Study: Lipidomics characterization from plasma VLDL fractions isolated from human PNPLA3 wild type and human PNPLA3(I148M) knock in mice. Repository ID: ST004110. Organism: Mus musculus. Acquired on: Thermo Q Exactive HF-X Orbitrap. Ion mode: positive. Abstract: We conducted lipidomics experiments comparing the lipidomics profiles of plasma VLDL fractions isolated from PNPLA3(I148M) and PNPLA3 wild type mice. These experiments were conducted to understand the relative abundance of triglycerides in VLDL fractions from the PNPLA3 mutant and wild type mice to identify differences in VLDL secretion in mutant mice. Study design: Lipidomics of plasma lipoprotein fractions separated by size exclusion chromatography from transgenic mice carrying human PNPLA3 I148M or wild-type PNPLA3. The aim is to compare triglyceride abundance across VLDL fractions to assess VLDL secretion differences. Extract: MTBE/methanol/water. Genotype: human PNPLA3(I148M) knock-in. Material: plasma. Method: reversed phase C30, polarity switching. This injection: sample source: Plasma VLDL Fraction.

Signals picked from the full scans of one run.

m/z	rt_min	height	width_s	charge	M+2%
547.2888	24.65	1.6e5	11	-	-
801.4946	24.65	1.5e5	38	-	-
217.1198	24.67	1.7e5	28	-	-
254.1611	24.68	2.0e5	43	-	-
252.1452	24.68	1.8e5	9	-	-
229.1048	24.68	1.8e5	55	-	-
332.1489	24.68	1.5e5	16	-	-
351.2137	24.68	1.3e5	10	-	-
360.3237	24.70	2.4e5	143	-	-
272.1856	24.70	1.8e5	11	-	-
989.8627	24.71	3.3e5	140	-	-
437.1936	24.71	2.9e5	144	-	-
209.1649	24.71	1.9e5	42	-	-
325.2597	24.71	1.4e5	20	-	-
475.3934	24.71	1.3e5	5	-	-
296.1333	24.71	1.2e5	10	-	-
723.5228	24.71	1.1e5	15	-	-
313.1167	24.73	3.4e5	75	-	-
735.6382	24.73	2.2e5	138	-	-
218.1082	24.73	1.7e5	24	-	-
453.3983	24.73	1.6e5	31	-	-
1049.1296	24.73	1.4e5	7	-	-
494.4766	24.73	1.3e5	5	-	-
685.4363	24.74	3.9e5	144	-	-
329.1571	24.74	1.7e5	10	-	-
875.7554	24.74	1.4e5	11	-	-
264.1810	24.74	1.3e5	10	-	-
265.1269	24.76	2.7e5	145	-	-
1043.0306	24.76	1.6e5	8	-	-
830.7105	24.76	1.6e5	35	-	-
413.3237	24.76	1.4e5	7	-	-
258.1814	24.76	1.2e5	6	-	-
228.1456	24.77	1.3e5	4	-	-
248.1120	24.79	2.8e5	127	-	-
251.1253	24.79	1.7e5	38	-	-
320.2559	24.80	2.1e5	143	-	-
235.1176	24.80	1.9e5	92	-	-
363.1541	24.80	1.5e5	11	-	-
222.1713	24.80	1.4e5	9	-	-
726.6115	24.82	3.2e5	143	-	-
669.6283	24.82	1.5e5	30	-	-
414.2698	24.82	1.5e5	14	-	-
369.3502	24.82	1.5e5	24	-	-
240.1530	24.82	1.4e5	4	-	-
246.1203	24.83	2.4e5	224	-	-
993.0683	24.83	1.8e5	34	-	-
320.1464	24.83	1.5e5	14	-	-
329.2447	24.83	1.4e5	7	-	-
335.9781	24.83	1.3e5	10	-	-
469.3933	24.84	1.6e5	23	-	-
453.3254	24.84	1.6e5	13	-	-
204.1595	24.86	2.2e5	193	-	-
369.2612	24.86	1.3e5	9	-	-
327.2020	24.86	1.2e5	23	-	-
638.6281	24.86	1.2e5	7	-	-
210.1043	24.86	1.2e5	5	-	-
533.5408	24.87	1.9e5	21	-	-
323.2189	24.87	1.4e5	7	-	-
232.1654	24.89	1.6e5	15	-	-
765.7201	24.89	1.5e5	6	-	-
270.1560	24.89	1.4e5	25	-	-
276.1068	24.90	4.3e5	150	-	-
686.4397	24.90	2.1e5	37	-	-
261.2424	24.90	1.9e5	35	-	-
349.2345	24.90	1.8e5	16	-	-
264.1810	24.90	1.6e5	9	-	-
257.1141	24.90	1.5e5	5	-	-
663.6408	24.90	1.4e5	3	-	-
321.2036	24.90	1.4e5	14	-	-
269.0646	24.92	3.7e5	154	-	-
378.3209	24.92	2.2e5	23	-	-
301.1263	24.92	2.0e5	89	-	-
1042.0274	24.92	1.9e5	22	1	-
496.3849	24.92	1.7e5	38	-	-
293.1721	24.92	1.7e5	37	-	-
281.2335	24.92	1.7e5	30	-	-
278.2691	24.92	1.7e5	41	-	-
277.2021	24.92	1.6e5	19	-	-
252.1813	24.92	1.5e5	36	-	-
339.2504	24.92	1.2e5	10	-	-
233.1394	24.92	1.2e5	9	-	-
1098.0903	24.93	2.4e5	182	-	-
691.6113	24.93	1.5e5	6	-	-
801.4957	24.93	1.5e5	20	-	-
204.1240	24.95	1.9e5	54	-	-
224.7726	24.95	1.8e5	26	-	-
252.1086	24.95	1.6e5	29	-	-
725.6879	24.95	1.6e5	28	-	-
420.3319	24.95	1.6e5	8	-	-
413.3237	24.95	1.4e5	7	-	-
365.2294	24.96	1.3e5	10	-	-
340.3323	24.98	2.4e5	239	-	-
815.7179	24.98	1.8e5	9	-	-
218.1081	24.98	1.8e5	23	-	-
549.4823	24.98	1.5e5	16	-	-
1000.9035	24.98	1.3e5	11	-	-
775.6947	24.98	1.3e5	15	-	-
270.1425	24.99	2.4e5	149	-	-
257.1361	24.99	1.9e5	44	-	-
299.2193	24.99	1.5e5	10	-	-
875.7568	24.99	1.5e5	10	-	-
257.0705	24.99	1.4e5	7	-	-
309.1672	24.99	1.3e5	15	-	-
365.1551	24.99	1.2e5	4	-	-
343.2457	25.02	2.3e5	145	-	-
524.3677	25.02	2.1e5	27	-	-
751.6331	25.03	2.9e5	143	1	-
990.8663	25.03	2.4e5	139	-	-
224.1501	25.03	1.6e5	21	-	-
1099.0936	25.05	1.9e5	21	-	-
275.1466	25.05	1.9e5	29	-	-
332.1489	25.05	1.8e5	25	-	-
339.2140	25.05	1.7e5	15	-	-
740.5776	25.06	3.1e5	102	-	-
746.6613	25.06	2.0e5	20	-	-
706.6423	25.06	1.5e5	10	-	-
354.2850	25.06	1.3e5	7	-	-
419.3149	25.08	1.5e5	23	-	-
791.6900	25.08	1.5e5	24	-	-
243.0195	25.08	1.3e5	6	-	-
765.7193	25.09	1.8e5	12	-	-
407.3347	25.09	1.6e5	34	-	-
600.4688	25.09	1.4e5	10	-	-
294.1550	25.11	2.0e5	30	-	-
288.2534	25.11	1.7e5	10	-	-
378.3208	25.11	1.6e5	4	-	-
466.3761	25.11	1.5e5	20	-	-
214.1802	25.14	1.6e5	31	-	-
272.1857	25.14	1.6e5	27	-	-
212.1951	25.14	1.5e5	8	-	-
311.2078	25.14	1.4e5	11	-	-
638.6280	25.15	1.2e5	9	-	-
287.1466	25.17	2.5e5	149	-	-
232.1655	25.17	2.0e5	13	-	-
325.2597	25.17	1.6e5	19	-	-
233.1010	25.17	1.4e5	24	-	-
319.2843	25.18	2.0e5	7	-	-
408.3323	25.18	1.9e5	26	-	-
1042.0277	25.18	1.8e5	11	-	-
229.1913	25.18	1.6e5	11	-	-
444.1866	25.18	1.5e5	7	-	-
393.2974	25.18	1.4e5	9	-	-
875.7560	25.18	1.4e5	6	-	-
477.4782	25.18	1.4e5	7	-	-
1126.1213	25.19	2.1e5	7	-	-
1070.0589	25.19	2.1e5	18	-	-
241.1163	25.19	1.4e5	7	-	-
669.6293	25.21	1.6e5	11	-	-
475.3935	25.21	1.5e5	12	-	-
668.6179	25.21	1.4e5	15	-	-
384.3472	25.21	1.4e5	7	-	-
801.4943	25.22	1.5e5	4	-	-
248.1869	25.27	2.3e5	218	-	-
210.0850	25.27	1.6e5	4	-	-
496.3848	25.27	1.4e5	10	-	-
261.1961	25.28	2.1e5	68	-	-
369.2978	25.30	2.9e5	136	-	-
311.2077	25.30	2.3e5	11	-	-
285.1921	25.30	2.1e5	26	-	-
316.1728	25.30	2.0e5	4	-	-
245.1608	25.30	2.0e5	25	-	-
341.1570	25.30	2.0e5	149	-	-
385.2926	25.31	3.7e5	7	-	-
271.1764	25.31	2.8e5	18	-	-
309.2281	25.31	2.8e5	18	-	-
281.1596	25.31	2.8e5	21	-	-
276.1567	25.31	2.7e5	14	-	-
280.1386	25.31	2.5e5	6	-	-
331.2092	25.31	2.4e5	158	-	-
249.1333	25.31	2.3e5	33	-	-
257.1143	25.31	2.1e5	16	-	-
278.1601	25.31	2.1e5	138	-	-
263.1250	25.33	4.2e5	26	-	-
457.2772	25.33	3.3e5	10	-	-
240.1080	25.33	3.2e5	9	-	-
297.1919	25.33	3.1e5	9	-	-
251.1252	25.33	2.9e5	18	-	-
343.2242	25.33	2.5e5	149	-	-
413.3237	25.33	2.5e5	16	-	-
297.2285	25.33	2.4e5	14	-	-
343.2343	25.33	2.3e5	13	-	-
243.0913	25.33	2.2e5	18	-	-
321.2644	25.33	1.8e5	37	-	-
244.1404	25.34	4.1e5	10	-	-
210.1602	25.34	3.9e5	7	-	-
218.1263	25.34	3.0e5	6	-	-
263.1493	25.34	2.8e5	35	-	-
293.2698	25.34	2.7e5	60	-	-
247.0778	25.34	2.7e5	5	-	-
343.2090	25.34	2.6e5	4	-	-
208.1445	25.34	2.6e5	10	-	-
307.2128	25.34	2.4e5	11	-	-
212.1758	25.34	2.2e5	67	-	-
257.0704	25.34	2.1e5	18	-	-
242.1247	25.34	2.0e5	10	-	-
295.1766	25.34	1.8e5	5	-	-
294.1555	25.34	1.8e5	7	-	-
219.1605	25.36	4.3e5	12	-	-
295.2129	25.36	4.3e5	13	-	-
279.1816	25.36	4.2e5	18	-	-
